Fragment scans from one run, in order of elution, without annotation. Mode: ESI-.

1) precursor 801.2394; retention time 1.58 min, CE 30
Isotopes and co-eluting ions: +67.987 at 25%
112.9842 100
125.9476 2
128.9585 3
160.8936 2
173.1033 4
180.9724 23
196.9467 3
197.1937 2
248.9610 33
270.2301 3
286.9386 5
314.2437 2

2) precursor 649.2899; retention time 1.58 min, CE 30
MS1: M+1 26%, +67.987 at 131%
102.9553 5
112.9842 100
128.9579 4
173.1034 11
180.9725 21
241.0920 5
286.9385 3
623.7349 3

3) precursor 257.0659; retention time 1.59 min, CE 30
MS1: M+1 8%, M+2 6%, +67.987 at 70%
104.9523 3
131.0813 100
132.0852 3
156.0767 10
173.1035 96
174.1073 4

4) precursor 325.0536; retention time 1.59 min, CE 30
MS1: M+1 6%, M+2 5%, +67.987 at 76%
88.0389 10
103.0387 3
104.9525 3
112.9843 17
130.0610 5
131.0813 20
145.0972 2
156.0773 2
157.0356 2
173.1036 100
174.1074 4
189.0026 2
241.0918 6
256.9909 3

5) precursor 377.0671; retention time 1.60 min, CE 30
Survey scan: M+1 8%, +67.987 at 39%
112.9842 88
131.0814 16
154.0609 6
157.0356 14
173.1035 100
174.1068 3
241.0919 15

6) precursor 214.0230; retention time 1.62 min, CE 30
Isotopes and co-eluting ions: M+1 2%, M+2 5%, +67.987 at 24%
88.0389 100
130.0609 29
145.0605 3
145.0972 31
146.0446 15
146.1004 5
154.0612 22
168.0271 4

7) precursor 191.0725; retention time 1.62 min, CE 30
59.0121 1
71.0121 1
88.0387 1
89.0225 2
101.0401 4
116.0381 4
117.0351 37
120.0439 1
124.0061 14
130.0611 1
145.0964 1
176.0106 31
177.0133 3
191.0725 100

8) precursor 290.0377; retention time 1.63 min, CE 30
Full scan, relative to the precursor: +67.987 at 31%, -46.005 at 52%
92.9246 2
109.0502 2
112.9839 8
131.0812 5
141.0661 23
145.0970 4
154.0612 100
173.1034 7
176.0430 12
194.0411 2
200.0564 3
226.0513 2
230.1494 2
241.8426 3

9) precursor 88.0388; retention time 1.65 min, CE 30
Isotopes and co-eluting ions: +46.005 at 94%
55.0623 2
57.9206 3
59.0121 15
71.0121 24
88.0389 100

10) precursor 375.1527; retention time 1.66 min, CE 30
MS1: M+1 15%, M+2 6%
154.0611 100
155.0648 2

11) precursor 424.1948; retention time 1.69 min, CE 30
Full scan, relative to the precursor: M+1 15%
60.0830 3
62.9100 3
62.9437 4
100.0390 3
104.8542 4
119.0336 5
158.9780 27
173.1041 6
191.8023 4
203.1032 100
203.1402 23
204.1057 4
304.9725 4

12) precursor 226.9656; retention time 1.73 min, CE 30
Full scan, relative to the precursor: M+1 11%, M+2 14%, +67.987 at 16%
57.9740 2
98.0056 98
125.0166 100
130.9824 37
131.9832 2
158.9775 36
159.9786 3
165.1030 2
180.1021 10

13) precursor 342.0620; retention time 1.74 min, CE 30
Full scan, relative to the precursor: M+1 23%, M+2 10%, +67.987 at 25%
57.9741 17
66.0334 10
72.9915 31
98.0055 9
125.0166 65
154.9936 3
164.9969 26
165.9809 8
169.0070 4
171.9552 12
180.0145 9
180.9918 3
183.9917 4
192.9921 100
193.9937 10
208.9873 35
209.9889 4
211.0028 12
226.9980 9
236.9826 20
237.9851 2
238.9986 11
245.0097 3
254.9935 62
255.9948 6
268.0259 4
273.0048 4
282.9893 3

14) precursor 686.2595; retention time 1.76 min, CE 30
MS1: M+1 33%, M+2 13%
57.9739 2
98.0055 8
125.0166 100
126.0207 2
169.0068 38
214.0650 3
217.0549 4
228.0811 16
251.0434 7

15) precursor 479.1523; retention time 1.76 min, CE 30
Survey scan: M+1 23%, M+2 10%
57.9741 5
98.0055 21
125.0166 100
158.9779 2
169.0068 12
190.9890 7
228.0816 2
236.0466 3
273.0257 11
289.0211 5

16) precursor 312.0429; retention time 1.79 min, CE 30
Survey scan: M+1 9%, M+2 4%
83.8897 2
96.0128 2
98.0056 30
112.0390 70
125.0166 100
130.9823 2
134.0461 35
139.0498 29
142.9975 43
158.9766 3
169.0063 4
173.0088 8
206.9631 3
224.9735 11
233.8705 2

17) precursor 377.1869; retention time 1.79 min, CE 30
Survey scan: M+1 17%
78.9571 8
98.0051 30
125.0167 100
158.9771 8

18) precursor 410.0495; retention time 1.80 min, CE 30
73.9762 9
130.9820 54
140.0702 47
158.9777 100
212.0932 13
225.1237 10

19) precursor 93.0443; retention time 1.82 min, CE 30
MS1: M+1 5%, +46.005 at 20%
66.0335 5
93.0444 100

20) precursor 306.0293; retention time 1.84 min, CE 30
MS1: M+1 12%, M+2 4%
112.9861 45
131.0818 17
132.0112 100
142.9973 78
173.0079 20
173.0908 15
173.1033 49
174.0764 25
246.0980 14
294.7018 10
302.7889 13
304.2967 11

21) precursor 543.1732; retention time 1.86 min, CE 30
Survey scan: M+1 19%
78.9575 100
90.9879 7
96.9678 32
113.8824 8
134.0464 8
290.9390 7
346.0571 99
423.8214 9

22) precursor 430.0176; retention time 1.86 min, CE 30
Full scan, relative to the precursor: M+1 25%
52.9287 5
78.9575 100
96.9680 32
158.9782 9
211.0011 10
245.1767 7
346.0569 100
419.4575 7

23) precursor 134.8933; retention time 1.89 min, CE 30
92.0239 29
99.9244 2
107.0347 1
134.8934 100

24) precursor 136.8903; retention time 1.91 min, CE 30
92.0488 2
93.0332 58
93.0444 83
94.0282 3
99.9245 6
108.0440 2
109.0392 7
136.8906 100

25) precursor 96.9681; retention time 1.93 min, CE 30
78.9576 100
96.9679 23

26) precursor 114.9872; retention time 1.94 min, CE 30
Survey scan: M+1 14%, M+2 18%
59.0121 3
68.9941 4
71.0122 5
71.0485 5
72.0440 7
74.0232 4
97.9299 3
98.0234 10
99.9244 31
102.9874 100
103.9881 8

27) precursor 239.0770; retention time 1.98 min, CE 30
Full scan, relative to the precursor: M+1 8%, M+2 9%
111.8672 8
116.9271 82
135.8723 9
142.9238 37
159.0294 59
186.1653 8
193.0707 20
194.9053 100
195.9049 13

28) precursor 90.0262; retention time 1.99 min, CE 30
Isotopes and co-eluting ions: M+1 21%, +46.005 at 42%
59.0123 17
71.0123 29
87.0074 21
90.0263 100

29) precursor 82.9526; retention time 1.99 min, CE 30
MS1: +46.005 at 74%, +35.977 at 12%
66.9577 3
82.9526 100

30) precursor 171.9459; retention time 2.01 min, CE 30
59.0120 3
71.0118 3
74.0230 13
83.0485 4
85.0726 2
93.0331 5
99.9246 18
100.0750 4
100.9245 3
100.9804 3
103.0383 3
110.0963 4
111.0800 11
115.0235 4
115.9193 49
116.9265 3
127.0750 5
128.0697 3
130.0860 13
131.0814 100
142.9970 3
143.0185 14
144.0202 3
144.0440 5
144.9975 12
154.9464 19
156.0765 6
171.9461 47

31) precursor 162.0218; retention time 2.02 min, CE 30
59.0123 4
71.0124 3
73.0281 4
84.0440 4
85.0278 2
101.0229 2
104.9849 30
119.0491 3
130.9822 4
131.9832 3
132.9797 100
133.9829 9
134.9843 3
162.0184 9

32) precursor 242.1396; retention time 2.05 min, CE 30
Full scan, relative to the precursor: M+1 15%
57.9742 2
61.9865 2
96.0439 3
109.0387 6
110.0233 24
112.0209 4
115.9196 3
119.0484 4
130.9826 28
139.0322 15
140.0337 5
152.0342 4
153.0294 100
158.9773 19
163.0389 44
182.1181 42
183.0399 13
186.1607 2
196.0090 3
196.1338 3
200.0558 4

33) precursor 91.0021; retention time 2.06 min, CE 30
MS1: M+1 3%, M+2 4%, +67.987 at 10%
56.2989 100
64.1021 93
69.2806 96

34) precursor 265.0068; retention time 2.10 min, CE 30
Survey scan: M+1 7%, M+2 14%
94.0281 2
151.0250 100
152.0284 2
180.0656 4
191.0059 4
218.0172 3
218.9828 3
219.0012 12
236.0264 11
237.0101 7

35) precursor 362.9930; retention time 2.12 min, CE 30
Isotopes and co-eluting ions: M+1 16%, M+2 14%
116.9274 14
117.9268 5
118.9251 5
158.9775 3
175.0102 2
203.0055 100
204.0071 9
211.0012 3
316.9862 7
334.9974 6

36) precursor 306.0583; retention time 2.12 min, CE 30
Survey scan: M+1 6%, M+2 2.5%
61.9868 100

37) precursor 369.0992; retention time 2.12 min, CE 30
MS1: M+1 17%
86.0232 3
134.0459 100
135.0500 2

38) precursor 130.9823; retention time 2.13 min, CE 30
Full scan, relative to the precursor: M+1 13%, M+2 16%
73.0280 2
74.9922 14
86.9921 3
88.0388 3
102.9872 100
103.9880 6
130.9820 4

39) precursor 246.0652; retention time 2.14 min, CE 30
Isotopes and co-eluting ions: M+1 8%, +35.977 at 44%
130.0860 23
130.9824 11
131.0896 6
131.9830 2
158.9773 6
189.0783 2
215.0580 5
216.0538 4
216.0723 7
216.9685 14
217.0741 79
217.9701 10
218.0699 100
218.9664 7
219.0734 6
246.0656 22

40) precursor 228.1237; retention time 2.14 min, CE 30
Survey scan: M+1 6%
71.0123 100
98.0052 3
125.0160 4
130.9826 7
131.9830 9
132.9794 9
136.1103 2
145.8692 2
156.9983 21
158.9771 8
159.9787 10
160.9756 11
183.1382 2
200.0418 4
208.1931 2

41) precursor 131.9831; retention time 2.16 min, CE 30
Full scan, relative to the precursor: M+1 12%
74.9923 17
75.9931 5
76.9899 4
102.9873 100
103.9880 27
104.9849 20
115.9195 4

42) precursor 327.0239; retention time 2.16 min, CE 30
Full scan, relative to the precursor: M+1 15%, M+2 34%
51.0680 3
56.0810 3
82.9526 100
96.9675 6
146.0934 4
148.0620 6
211.1318 5
216.0716 15
229.1443 7
244.0676 7
247.9272 5
281.1006 38

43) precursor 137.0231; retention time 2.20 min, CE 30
92.0490 2
93.0331 100
93.0443 39
94.0283 11
94.0363 6
99.9241 5
108.0437 2
137.0231 44

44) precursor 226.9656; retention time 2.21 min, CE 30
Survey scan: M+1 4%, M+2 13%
71.0123 21
73.0443 2
98.0059 2
101.0229 3
102.9873 3
112.9859 3
130.9824 99
131.9836 5
158.9776 100
159.9779 11
173.1795 3
180.0586 3
181.0707 11
183.1382 9
184.0603 4
209.1171 4

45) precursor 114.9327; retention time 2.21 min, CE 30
59.0121 4
71.0122 9
71.0485 4
72.0439 5
97.9298 7
98.0233 6
99.9244 19
102.9873 100
103.9880 5
114.9327 49

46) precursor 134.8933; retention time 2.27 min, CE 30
65.0128 2
92.0240 78
99.9244 2
107.0348 2
116.9198 2
134.8934 100

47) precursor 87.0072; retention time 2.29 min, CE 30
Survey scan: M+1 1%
59.0121 11
72.0334 2
87.0074 100

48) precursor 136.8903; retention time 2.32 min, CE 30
92.0488 5
93.0331 75
93.0443 29
94.0283 5
99.9241 4
108.0439 2
136.8905 100

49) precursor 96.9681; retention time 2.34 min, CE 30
78.9575 100
96.9681 22

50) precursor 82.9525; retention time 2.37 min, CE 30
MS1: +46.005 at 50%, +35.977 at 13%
66.9577 3
82.9526 100

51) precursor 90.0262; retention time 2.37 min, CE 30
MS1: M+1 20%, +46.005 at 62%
59.0123 16
60.9916 6
71.0124 30
87.0074 26
90.0263 100

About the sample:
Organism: Mus musculus
MS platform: Thermo Q Exactive Orbitrap
Preparation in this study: 20 mg kidney homogenized in cold methanol with 2-chlorophenylalanine, filtered; HSS T3 reversed-phase UPLC, Q Exactive Orbitrap, positive and negative modes.
Treatment: sham surgery
Material: kidney
Time: day 21 after surgery
Method: negative mode
Strain: C57BL/6
Study: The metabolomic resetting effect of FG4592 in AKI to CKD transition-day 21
